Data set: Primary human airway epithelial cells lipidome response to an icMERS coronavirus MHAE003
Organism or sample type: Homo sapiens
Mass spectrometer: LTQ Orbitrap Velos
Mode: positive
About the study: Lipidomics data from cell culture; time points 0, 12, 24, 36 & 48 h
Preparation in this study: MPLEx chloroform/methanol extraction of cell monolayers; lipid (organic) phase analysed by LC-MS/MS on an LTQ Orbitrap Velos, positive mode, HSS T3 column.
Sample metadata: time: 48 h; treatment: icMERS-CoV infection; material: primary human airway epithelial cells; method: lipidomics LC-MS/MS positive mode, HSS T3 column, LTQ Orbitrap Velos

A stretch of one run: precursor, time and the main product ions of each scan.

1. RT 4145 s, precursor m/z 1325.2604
{"peaks": [[598.6860, 24], [600.7571, 38], [623.8748, 20], [625.8096, 34], [650.6875, 42], [682.8783, 21], [694.8262, 38], [697.7131, 45], [698.6912, 29], [721.7266, 91], [722.6656, 63], [723.7097, 100], [724.7272, 41], [738.8417, 54], [747.7156, 65], [748.8961, 56], [750.8986, 34], [774.5944, 30], [1064.4728, 29], [1067.2065, 28], [1088.0697, 25], [1211.7278, 32], [1212.5303, 42], [1249.7017, 22], [1265.4226, 61], [1307.6508, 38], [1308.5420, 29], [1311.7670, 39]]}

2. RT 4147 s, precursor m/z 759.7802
{"peaks": [[184.1896, 14], [281.2361, 5], [503.2584, 6], [504.3340, 6], [531.5780, 5], [685.9587, 5], [700.0154, 6], [701.9490, 5], [702.9718, 4], [703.8401, 34], [714.0679, 17], [724.0529, 13], [728.0048, 8], [741.3584, 12], [741.9911, 100], [742.9729, 9]]}

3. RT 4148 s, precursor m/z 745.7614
{"peaks": [[603.9100, 5], [604.7449, 23], [685.8511, 8], [687.8931, 7], [689.8541, 100], [704.1239, 5], [709.9813, 12], [727.1084, 7], [727.9900, 93], [728.9298, 5]]}

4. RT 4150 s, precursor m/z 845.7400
{"peaks": [[522.6583, 7], [545.6804, 8], [546.6655, 16], [547.6769, 38], [548.6470, 65], [573.7163, 46], [574.6801, 100], [575.6486, 12], [576.6672, 14], [601.7421, 5], [602.7194, 12], [810.9811, 12], [828.2611, 11], [828.9664, 78]]}

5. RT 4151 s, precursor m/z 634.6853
{"peaks": [[366.6505, 10], [536.8386, 17], [599.8425, 12], [606.9952, 49], [616.9135, 100], [617.8186, 41]]}

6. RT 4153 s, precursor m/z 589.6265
{"peaks": [[151.1508, 7], [179.2166, 4], [193.2332, 6], [463.7290, 11], [477.7334, 11], [487.7546, 4], [491.7332, 7], [505.7216, 12], [519.7847, 9], [533.6806, 8], [570.9647, 6], [571.8004, 100]]}

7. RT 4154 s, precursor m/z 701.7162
{"peaks": [[449.6858, 6], [463.6714, 5], [491.8299, 6], [505.7263, 7], [519.7059, 6], [533.7721, 6], [547.8093, 4], [561.7688, 5], [575.8222, 5], [589.8368, 5], [603.8209, 5], [617.8512, 6], [631.9492, 4], [643.9214, 7], [645.9052, 11], [655.9256, 6], [665.9232, 12], [683.0763, 10], [683.9608, 100], [684.9467, 5]]}

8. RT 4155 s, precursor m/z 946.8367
{"peaks": [[563.7469, 14], [577.7318, 7], [603.8595, 30], [605.7952, 8], [606.8840, 11], [607.8282, 14], [619.8253, 20], [627.8517, 8], [629.7397, 7], [631.8392, 10], [644.8706, 10], [645.7242, 19], [646.8610, 18], [647.7517, 75], [673.8524, 10], [873.2502, 7], [884.1029, 9], [886.1342, 15], [887.1471, 26], [888.1198, 10], [889.1949, 10], [896.1763, 16], [902.1809, 7], [911.4629, 8], [912.0880, 47], [928.1521, 31], [929.2010, 68], [930.0466, 100]]}

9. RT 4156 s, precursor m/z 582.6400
{"peaks": [[353.6654, 5], [563.9763, 100], [564.9804, 5]]}

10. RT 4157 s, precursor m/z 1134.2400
{"peaks": [[296.3311, 25], [297.3342, 17], [324.3618, 7], [325.3654, 6], [535.6011, 5], [552.6073, 51], [553.6106, 93], [554.6144, 43], [563.6299, 6], [580.6389, 45], [581.6416, 100], [582.6451, 51]]}

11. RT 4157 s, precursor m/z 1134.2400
{"peaks": [[552.8631, 48], [553.8345, 91], [554.8453, 45], [580.8891, 47], [581.8738, 100], [582.8254, 51]]}

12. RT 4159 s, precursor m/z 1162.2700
{"peaks": [[580.6382, 47], [581.6411, 100], [582.6444, 48]]}

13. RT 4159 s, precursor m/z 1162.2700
{"peaks": [[580.9018, 52], [581.8411, 100], [582.7933, 50]]}

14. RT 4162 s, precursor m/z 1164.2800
{"peaks": [[580.6381, 14], [581.6412, 72], [582.6441, 100], [583.6479, 66], [584.6517, 16]]}

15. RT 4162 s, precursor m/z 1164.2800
{"peaks": [[580.9028, 15], [581.8895, 64], [582.8666, 100], [583.8422, 68], [584.8323, 19]]}

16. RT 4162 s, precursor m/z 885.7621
{"peaks": [[552.8371, 5], [629.7561, 4], [812.1433, 8], [826.1406, 12], [828.0856, 13], [830.1049, 10], [840.1082, 6], [850.2274, 10], [854.0981, 5], [867.2596, 26], [868.1506, 100], [869.1598, 19]]}

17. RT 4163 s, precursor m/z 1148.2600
{"peaks": [[566.8571, 47], [567.8567, 97], [568.8401, 46], [580.8821, 50], [581.8683, 100], [582.8617, 48]]}

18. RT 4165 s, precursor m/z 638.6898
{"peaks": [[106.9234, 30], [109.1016, 36], [167.2091, 22], [181.9454, 23], [185.0402, 19], [185.8825, 26], [214.0799, 27], [245.7437, 21], [259.2059, 52], [282.3157, 30], [298.3118, 94], [300.3253, 81], [312.3293, 22], [328.3564, 52], [329.3593, 58], [330.3608, 49], [338.3755, 35], [352.3902, 100], [354.3730, 40], [356.3872, 100], [357.3926, 58], [395.2494, 24], [418.1068, 21], [463.8588, 25], [548.8517, 26], [566.6365, 25], [590.6617, 38]]}

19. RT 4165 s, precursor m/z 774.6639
{"peaks": [[580.8185, 100], [756.0037, 7], [756.9801, 15]]}

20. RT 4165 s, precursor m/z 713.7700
{"peaks": [[132.1381, 19], [133.1414, 6], [580.6378, 7], [581.6409, 48], [582.6443, 100]]}

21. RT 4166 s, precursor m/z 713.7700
{"peaks": [[580.8962, 18], [581.8602, 100], [582.8281, 83]]}

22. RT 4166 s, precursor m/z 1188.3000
{"peaks": [[296.3304, 16], [300.3254, 6], [324.3619, 7], [328.3564, 4], [352.3929, 12], [562.6219, 6], [580.6382, 100], [581.6458, 8], [590.6590, 5], [606.6600, 5], [607.6617, 7], [608.6686, 99]]}

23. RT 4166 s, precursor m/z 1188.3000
{"peaks": [[580.8788, 80], [581.8350, 10], [606.8779, 5], [607.9443, 11], [608.8962, 100]]}

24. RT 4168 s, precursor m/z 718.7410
{"peaks": [[577.7388, 23], [661.8496, 9], [662.8409, 13], [683.0623, 5], [683.9863, 11], [686.9583, 5], [699.9633, 13], [700.9846, 42], [701.9392, 100]]}

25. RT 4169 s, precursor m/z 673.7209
{"peaks": [[151.1951, 4], [463.7354, 4], [560.9683, 5], [589.9130, 5], [615.9288, 8], [617.9376, 6], [655.0285, 10], [655.9509, 100], [656.8531, 6]]}

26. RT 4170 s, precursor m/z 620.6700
{"peaks": [[590.8096, 17], [602.8671, 100], [603.8844, 73]]}

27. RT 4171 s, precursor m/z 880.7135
{"peaks": [[197.2190, 27], [263.3254, 15], [559.6674, 20], [579.8408, 10], [597.7787, 23], [598.7594, 13], [599.8835, 48], [600.8311, 55], [602.8546, 27], [611.8379, 26], [615.7748, 15], [621.8101, 18], [767.7858, 18], [769.6334, 14], [782.2446, 17], [782.9757, 13], [789.1176, 11], [796.9928, 12], [813.9891, 11], [824.0884, 16], [825.2172, 14], [836.0740, 22], [845.9426, 24], [848.8689, 11], [853.1345, 14], [862.1448, 30], [863.0499, 83], [863.9866, 100]]}

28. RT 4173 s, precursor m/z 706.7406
{"peaks": [[622.8743, 5], [653.9088, 12], [671.2428, 8], [671.9374, 100], [687.9463, 9], [688.9581, 31], [689.9329, 37]]}

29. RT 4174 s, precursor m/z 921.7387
{"peaks": [[552.8420, 16], [575.7735, 12], [576.7520, 15], [580.9053, 44], [597.7495, 9], [598.7607, 12], [599.7344, 33], [600.7948, 32], [601.7913, 27], [602.8032, 25], [620.8904, 6], [621.7720, 6], [622.7809, 11], [623.8779, 11], [624.7522, 16], [625.8239, 13], [626.8257, 16], [649.7482, 5], [650.7691, 8], [651.8017, 7], [652.7874, 4], [862.1310, 9], [863.0060, 11], [886.8765, 20], [903.2448, 7], [904.1448, 42], [905.0116, 100]]}

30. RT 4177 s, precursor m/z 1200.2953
{"peaks": [[356.4382, 7], [580.7674, 41], [581.8876, 30], [596.7917, 9], [599.0153, 11], [603.7396, 7], [609.8834, 6], [613.7559, 6], [614.6874, 10], [616.9147, 10], [619.9143, 10], [620.9951, 38], [621.9659, 100], [625.7133, 10], [626.6007, 4], [649.9182, 4], [731.8818, 7], [773.7860, 7], [1025.1515, 5], [1099.3406, 8], [1141.4141, 14], [1142.3123, 5], [1183.3976, 25]]}

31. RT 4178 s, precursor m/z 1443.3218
{"peaks": [[467.8478, 23], [476.8812, 14], [490.8673, 14], [581.8809, 13], [735.5714, 13], [813.0186, 48], [826.1200, 23], [846.3689, 20], [855.7753, 13], [863.2631, 100], [865.9312, 19], [877.9155, 19], [879.8759, 27], [982.9740, 13], [1017.3473, 23], [1119.5636, 13], [1121.3940, 23], [1152.0577, 21], [1172.8038, 19], [1218.7279, 19], [1252.6492, 22], [1282.6385, 30], [1331.6830, 15], [1371.4976, 14], [1397.8422, 21], [1410.5542, 35], [1425.2230, 34], [1426.7463, 15]]}

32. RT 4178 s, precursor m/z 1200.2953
{"peaks": [[580.8384, 68], [581.8223, 6], [583.1086, 5], [596.7259, 13], [597.7643, 9], [610.7817, 6], [613.7786, 17], [614.6224, 4], [620.8578, 100], [625.9006, 6], [639.7084, 10], [1012.2809, 4], [1140.4138, 8], [1164.3073, 4], [1168.4237, 4], [1182.3573, 13]]}

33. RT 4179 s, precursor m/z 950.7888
{"peaks": [[184.0732, 10], [370.4041, 9], [580.6387, 100], [581.6416, 42]]}

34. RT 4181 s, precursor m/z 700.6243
{"peaks": [[581.8665, 25], [582.8237, 74], [583.8278, 28], [682.0394, 6], [683.1101, 20], [683.8074, 100]]}

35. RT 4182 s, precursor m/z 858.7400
{"peaks": [[533.6558, 5], [535.6643, 5], [547.6877, 11], [549.7030, 15], [559.6754, 55], [561.6617, 87], [573.7090, 56], [575.7036, 14], [587.7101, 72], [589.7132, 7], [599.7258, 5], [601.7213, 19], [603.7227, 53], [823.9918, 14], [840.1036, 4], [841.3020, 14], [842.0010, 100], [842.7843, 4]]}

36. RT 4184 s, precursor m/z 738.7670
{"peaks": [[580.9224, 21], [606.8195, 28], [607.9531, 100], [632.0300, 4], [647.9761, 4], [651.0601, 7], [655.9213, 6], [664.9806, 5], [667.9850, 7], [672.1332, 4], [674.0648, 16], [680.9924, 13], [682.2157, 4], [682.9718, 6], [686.0890, 8], [688.0879, 8], [704.0543, 15], [720.1687, 12], [721.0398, 65], [721.9689, 10]]}

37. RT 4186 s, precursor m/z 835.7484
{"peaks": [[95.0853, 5], [457.2944, 5], [471.3014, 9], [499.3378, 5], [513.3511, 5], [527.3613, 8], [541.3767, 5], [555.3919, 7], [569.4072, 6], [583.4255, 5], [597.4385, 5], [611.4570, 6], [667.5257, 8], [723.5823, 100], [779.6447, 81], [816.8842, 7]]}

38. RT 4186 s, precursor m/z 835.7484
{"peaks": [[563.7194, 5], [723.7899, 9], [779.8932, 100], [818.1201, 5], [818.9935, 8]]}

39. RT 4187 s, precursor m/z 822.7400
{"peaks": [[521.6891, 29], [522.6760, 94], [523.6530, 100], [548.6812, 12], [549.6918, 40], [550.7004, 88], [551.6919, 91], [552.7659, 4], [575.7404, 16], [576.7321, 67], [577.7263, 82], [590.9533, 9], [604.7972, 12], [605.7706, 18], [636.8872, 10], [805.1801, 8], [805.9790, 61]]}

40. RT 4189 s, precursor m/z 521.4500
{"peaks": [[109.1331, 27], [121.1411, 10], [135.0735, 31], [137.1604, 18], [149.1943, 11], [151.1092, 9], [183.2348, 37], [211.2516, 100], [238.0480, 9], [265.3147, 77], [285.3381, 52], [465.5509, 5], [502.8659, 11], [503.7054, 15]]}

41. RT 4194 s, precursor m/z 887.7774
{"peaks": [[547.6927, 6], [549.7572, 8], [576.8374, 10], [577.7564, 8], [588.6512, 7], [589.7342, 8], [590.7975, 7], [602.7883, 9], [603.6517, 8], [604.6729, 7], [605.7922, 14], [615.7157, 5], [616.8348, 9], [631.8167, 12], [633.8115, 14], [774.0782, 6], [814.2004, 7], [827.4529, 11], [828.1168, 12], [829.3879, 11], [831.8702, 13], [842.1913, 13], [848.0072, 6], [852.0828, 9], [856.2322, 14], [869.1624, 28], [870.2013, 100], [871.0485, 50]]}

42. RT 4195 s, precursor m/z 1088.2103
{"peaks": [[526.4930, 11], [527.4769, 19], [576.7544, 18], [580.9681, 13], [594.6523, 12], [743.8818, 17], [750.1875, 28], [778.0460, 28], [784.9292, 12], [834.9587, 25], [845.9059, 12], [921.4867, 12], [928.1790, 17], [930.4652, 23], [933.0922, 11], [952.4102, 13], [988.1887, 18], [994.5364, 13], [996.3328, 11], [1013.1543, 12], [1014.9363, 12], [1028.3408, 31], [1030.1460, 34], [1032.1517, 24], [1041.9862, 17], [1052.3750, 12], [1070.3013, 100], [1071.2030, 35]]}

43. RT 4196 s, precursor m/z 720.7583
{"peaks": [[184.1272, 6], [283.3312, 4], [325.3859, 4], [353.4261, 4], [367.4422, 6], [381.4455, 5], [507.7152, 4], [685.9387, 26], [701.9778, 17], [703.1310, 49], [703.9259, 100]]}

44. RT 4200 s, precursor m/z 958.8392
{"peaks": [[589.7953, 5], [607.5931, 5], [625.8378, 7], [633.8657, 5], [635.8430, 8], [637.8177, 22], [676.9926, 8], [687.8826, 8], [689.8284, 10], [701.6766, 17], [801.0840, 8], [842.9417, 8], [871.1841, 6], [883.1498, 5], [896.3182, 11], [898.1656, 8], [899.1825, 11], [901.2031, 12], [902.1711, 11], [903.1200, 7], [914.9031, 8], [915.9312, 5], [923.5107, 13], [924.2267, 33], [927.1202, 7], [940.1954, 39], [941.1898, 100], [942.1967, 76]]}

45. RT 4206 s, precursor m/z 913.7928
{"peaks": [[575.7090, 4], [629.8567, 4], [630.7686, 5], [631.7081, 12], [632.8214, 5], [657.8573, 7], [659.8622, 6], [800.2295, 6], [840.1433, 6], [853.3877, 5], [854.1512, 9], [855.2567, 6], [856.1875, 14], [858.0153, 20], [878.0908, 11], [878.9821, 7], [882.2191, 6], [895.1486, 35], [896.1680, 100], [897.0640, 21]]}

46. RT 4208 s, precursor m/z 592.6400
{"peaks": [[382.5374, 66], [574.8539, 100]]}

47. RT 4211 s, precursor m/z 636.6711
{"peaks": [[548.8206, 8], [575.9601, 13], [576.9506, 9], [580.0193, 16], [581.0228, 9], [604.8842, 23], [618.8853, 100], [619.9399, 32]]}

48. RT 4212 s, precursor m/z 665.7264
{"peaks": [[608.8757, 32], [609.7142, 88], [647.1077, 73], [648.0879, 100], [648.9421, 50]]}

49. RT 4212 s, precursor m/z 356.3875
{"peaks": [[111.0637, 100], [149.9355, 34], [188.2339, 31], [201.2437, 49], [202.0496, 15], [221.1569, 12], [265.2588, 43], [270.1980, 29], [277.3389, 10], [293.8042, 18]]}

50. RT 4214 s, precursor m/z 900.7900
{"peaks": [[574.7552, 5], [575.7007, 5], [576.6866, 7], [577.7338, 5], [599.7710, 7], [600.7059, 20], [601.7123, 32], [602.7152, 35], [603.7142, 33], [628.7289, 7], [629.7344, 7], [866.0804, 7], [883.0303, 24], [883.9937, 100]]}

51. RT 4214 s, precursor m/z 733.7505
{"peaks": [[109.1008, 5], [184.0729, 100], [185.0766, 11], [621.5369, 5], [677.5983, 13]]}
